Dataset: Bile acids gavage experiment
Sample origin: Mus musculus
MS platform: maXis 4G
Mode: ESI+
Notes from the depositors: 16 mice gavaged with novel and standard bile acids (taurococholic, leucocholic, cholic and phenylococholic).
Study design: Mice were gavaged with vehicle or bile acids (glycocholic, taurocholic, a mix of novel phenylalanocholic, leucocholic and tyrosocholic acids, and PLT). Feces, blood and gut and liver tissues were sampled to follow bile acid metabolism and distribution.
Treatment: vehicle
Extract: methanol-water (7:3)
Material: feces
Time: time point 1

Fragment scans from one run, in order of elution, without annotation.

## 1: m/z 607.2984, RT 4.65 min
strong (>30%): 180.103
medium (5-30%): 181.105 182.085 287.137 303.171 482.228 563.247
weak (<5%): 263.141 343.165 483.236

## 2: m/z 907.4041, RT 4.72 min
strong (>30%): 907.410
medium (5-30%): 263.138 641.241 905.380
weak (<5%): 120.087 207.061 229.157 293.150 460.204 905.301

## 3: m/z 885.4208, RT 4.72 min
strong (>30%): 267.171 619.265 885.421
medium (5-30%): 181.050 250.150 268.174 353.101 371.257 620.270 883.480

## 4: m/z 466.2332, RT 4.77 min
strong (>30%): 181.136 225.159
medium (5-30%): 86.102 112.080 124.115 160.081 169.136 226.166 273.163 279.168

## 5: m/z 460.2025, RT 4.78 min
strong (>30%): 228.047
medium (5-30%): 137.065 185.132 229.052 242.054 256.046 274.054 315.082 442.191 460.203

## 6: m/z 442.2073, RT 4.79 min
strong (>30%): 137.064 267.171
medium (5-30%): 138.065 148.006 177.057 250.139 265.153 308.066 351.083 439.185

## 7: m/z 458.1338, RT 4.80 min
strong (>30%): 228.047
medium (5-30%): 116.073 137.063 171.118 205.124 229.050 256.054 274.058 315.078 375.082

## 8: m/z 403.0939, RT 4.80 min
strong (>30%): 228.049
medium (5-30%): 107.092 136.068 180.104 215.176 226.094 229.049 231.153 245.097 366.303

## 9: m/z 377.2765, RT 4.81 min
strong (>30%): 228.049
medium (5-30%): 107.090 135.084 145.066 145.103 147.085 169.104 173.096 201.091 225.164

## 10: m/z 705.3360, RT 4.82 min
strong (>30%): 208.063 371.204
medium (5-30%): 162.058 180.104 190.052 209.064 256.041 287.105 355.265 462.271

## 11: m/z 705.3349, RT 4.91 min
strong (>30%): 208.062
medium (5-30%): 116.075 137.061 162.057 180.106 190.048 325.103 337.253 351.229 480.278

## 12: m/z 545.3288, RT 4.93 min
strong (>30%): 255.207 283.203
medium (5-30%): 120.083 142.127 169.136 211.179 256.210 263.140 264.145 543.320

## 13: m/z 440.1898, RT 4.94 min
strong (>30%): 177.056
medium (5-30%): 145.031 178.056 325.100 351.087 387.254
weak (<5%): 146.035 147.120 248.132 438.132

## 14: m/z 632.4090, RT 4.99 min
strong (>30%): 355.262 356.263 373.273 431.273
medium (5-30%): 337.249 374.278 391.283 432.275 465.244 632.403

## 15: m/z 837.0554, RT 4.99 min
strong (>30%): 431.275
medium (5-30%): 355.262 373.273 391.282 426.320 429.261 432.280
weak (<5%): 449.285 512.273 632.412

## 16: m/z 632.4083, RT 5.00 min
strong (>30%): 355.261 356.266 373.272 431.279
medium (5-30%): 311.221 345.167 357.271 374.278 432.283 463.229

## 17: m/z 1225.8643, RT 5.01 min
strong (>30%): 355.262 373.272 391.283
medium (5-30%): 356.265 374.279 392.285 409.293 799.590 817.594 818.579

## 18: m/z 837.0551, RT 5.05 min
strong (>30%): 431.274
medium (5-30%): 355.260 373.272 429.259 432.276 447.269
weak (<5%): 374.275 391.283 426.315 430.263

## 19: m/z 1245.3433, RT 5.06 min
strong (>30%): 835.535 836.534 837.547 838.553 839.562
medium (5-30%): 424.304 429.260 431.277 432.282 840.560

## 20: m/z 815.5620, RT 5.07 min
strong (>30%): 353.246 355.260 371.255 373.271 389.264
medium (5-30%): 271.165 335.236 354.251 356.265 374.275

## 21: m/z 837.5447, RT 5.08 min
strong (>30%): 429.259 431.275 447.270
medium (5-30%): 355.256 373.274 430.262 432.279 448.274
weak (<5%): 353.251 389.264

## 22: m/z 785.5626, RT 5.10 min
strong (>30%): 361.282 379.293
medium (5-30%): 362.287 380.297
weak (<5%): 344.254 381.299

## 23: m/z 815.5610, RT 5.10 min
strong (>30%): 353.242 355.263 373.273 379.294
medium (5-30%): 177.058 337.251 356.266 371.258 374.270 389.269

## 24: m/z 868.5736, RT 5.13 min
strong (>30%): 361.285 379.293
medium (5-30%): 177.058 355.260 365.322 373.267 380.296 391.286 431.285 512.275

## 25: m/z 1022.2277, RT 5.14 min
strong (>30%): 373.272 391.282 817.580 818.584
medium (5-30%): 355.261 374.275 392.285 819.586
weak (<5%): 356.266 393.289

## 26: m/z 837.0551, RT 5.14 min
strong (>30%): 431.275
medium (5-30%): 432.278 632.412 632.914
weak (<5%): 373.272 391.282 426.319 449.284 633.415

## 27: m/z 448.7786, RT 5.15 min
strong (>30%): 355.265 447.239
medium (5-30%): 147.120 159.118 173.131 181.120 337.252 373.271 411.222 429.229

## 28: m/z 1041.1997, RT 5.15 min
strong (>30%): 391.281 632.414 632.913 633.415 836.558 837.056 837.561
medium (5-30%): 373.273 633.915 838.062

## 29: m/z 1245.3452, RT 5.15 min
strong (>30%): 426.320 836.557 837.059 837.557 839.562 840.566
medium (5-30%): 431.273 632.405 817.579 838.061

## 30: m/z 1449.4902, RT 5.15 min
strong (>30%): 836.555 837.061 837.560 839.560 840.569
medium (5-30%): 426.317 817.573 838.061 1040.701 1041.202

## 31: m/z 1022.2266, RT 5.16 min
strong (>30%): 373.272 391.283 817.581
medium (5-30%): 355.261 374.276 392.285 818.587 819.586
weak (<5%): 356.265 393.290

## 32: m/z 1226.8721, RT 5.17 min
strong (>30%): 391.282 817.580 818.583
medium (5-30%): 373.271 374.275 392.286 819.589
weak (<5%): 355.260 799.566 820.586

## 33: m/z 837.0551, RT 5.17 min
strong (>30%): 431.274
medium (5-30%): 391.283 426.318 432.278 632.411 632.913 633.413
weak (<5%): 373.272 427.323 449.285

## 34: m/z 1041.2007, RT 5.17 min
strong (>30%): 373.269 391.280 632.413 632.915 633.415 836.557 837.059 837.564
medium (5-30%): 633.915 838.054

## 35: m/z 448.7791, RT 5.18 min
strong (>30%): 355.261 429.228 447.242
medium (5-30%): 149.135 159.120 195.138 356.267 373.275 430.228 437.265

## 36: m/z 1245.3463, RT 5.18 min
strong (>30%): 426.319 431.272 839.559
medium (5-30%): 391.284 429.258 817.576 836.564 837.057 837.561 840.568

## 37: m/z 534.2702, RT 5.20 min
strong (>30%): 447.237 465.249 483.265
medium (5-30%): 429.226 448.244 466.255 484.267 511.254 531.327 532.334

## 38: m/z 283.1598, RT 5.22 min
strong (>30%): 133.100 145.104 159.120 187.151 197.111 206.116 215.118 224.125 233.132 269.107

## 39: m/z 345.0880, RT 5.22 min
strong (>30%): 228.048
medium (5-30%): 105.071 166.065 182.061 194.061 229.051
weak (<5%): 115.061 185.034 195.070 200.055

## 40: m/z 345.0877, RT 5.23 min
strong (>30%): 228.048 229.052
medium (5-30%): 93.075 141.070 166.074 179.147 182.059 183.045 185.134 194.064

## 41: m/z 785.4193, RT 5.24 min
strong (>30%): 377.135
medium (5-30%): 145.050 355.265 361.292 373.276 378.139 395.144 429.265 431.271 432.286

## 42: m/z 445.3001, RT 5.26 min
strong (>30%): 445.302
medium (5-30%): 133.105 136.088 138.095 145.111 153.100 177.055 181.097 427.246 429.230

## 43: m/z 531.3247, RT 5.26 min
strong (>30%): 447.244 465.248 529.315 531.331
medium (5-30%): 137.064 193.119 355.257 429.232 463.240 483.265

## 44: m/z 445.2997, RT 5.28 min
strong (>30%): 445.302
medium (5-30%): 153.101 159.119 165.131 177.056 251.095 253.190 427.244 428.248 429.234

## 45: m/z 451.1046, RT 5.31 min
strong (>30%): 177.056
medium (5-30%): 133.103 139.051 145.030 177.008 178.056 219.021 433.308 447.244 449.303

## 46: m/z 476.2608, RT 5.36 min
strong (>30%): 355.262 356.264 465.250
medium (5-30%): 353.242 373.268 389.258 447.240 448.243 463.235 466.251

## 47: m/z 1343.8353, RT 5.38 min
strong (>30%): 839.564 840.567
medium (5-30%): 431.276 841.573
weak (<5%): 842.565

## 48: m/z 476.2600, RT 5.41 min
strong (>30%): 355.260 356.262 465.253 466.260
medium (5-30%): 177.052 255.211 373.266 431.273 432.275 447.238

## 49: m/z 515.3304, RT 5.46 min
strong (>30%): 515.336
medium (5-30%): 184.070 195.097 393.128 413.236 431.244 449.253 467.266 513.287 513.344

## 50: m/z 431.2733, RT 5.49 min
strong (>30%): 431.273
medium (5-30%): 85.036 107.088 145.105 159.116 171.115 189.134 199.149 353.205 429.260

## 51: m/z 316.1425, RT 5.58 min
strong (>30%): 180.103 240.057
medium (5-30%): 124.079 138.094 181.111 204.037 214.075 222.043 242.068 258.062

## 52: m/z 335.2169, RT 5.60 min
strong (>30%): 180.103 242.069
medium (5-30%): 120.083 121.092 138.094 204.035 206.049 224.060 240.055 258.064

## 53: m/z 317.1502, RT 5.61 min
strong (>30%): 180.103
medium (5-30%): 181.105 204.035 206.053 224.059 240.055 242.070 258.063
weak (<5%): 124.077 138.096

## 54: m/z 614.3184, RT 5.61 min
strong (>30%): 180.103 313.151 315.166 325.150
medium (5-30%): 202.084 303.170 314.152 326.155 327.166 462.265

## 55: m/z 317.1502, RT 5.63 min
strong (>30%): 180.103
medium (5-30%): 124.079 181.104 206.049 240.055 242.068 258.065
weak (<5%): 138.095 204.031 224.058

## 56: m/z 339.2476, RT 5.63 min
strong (>30%): 180.103 242.071
medium (5-30%): 120.085 121.090 138.094 181.105 206.050 224.060 240.054 258.064

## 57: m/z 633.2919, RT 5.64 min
strong (>30%): 180.105 347.130 365.134 367.157 508.208 509.220 510.218 536.234 537.236 631.282

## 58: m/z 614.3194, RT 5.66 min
strong (>30%): 313.151 325.151
medium (5-30%): 180.103 202.085 208.059 303.168 314.155 315.165 326.154 327.166

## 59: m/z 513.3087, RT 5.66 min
strong (>30%): 180.104 365.139
medium (5-30%): 225.108 327.191 347.126 349.139 367.155 465.254 495.308 511.294

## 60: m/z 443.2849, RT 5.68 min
strong (>30%): 443.286
medium (5-30%): 121.106 147.118 149.099 161.134 175.111 180.105 337.213 370.270 441.274
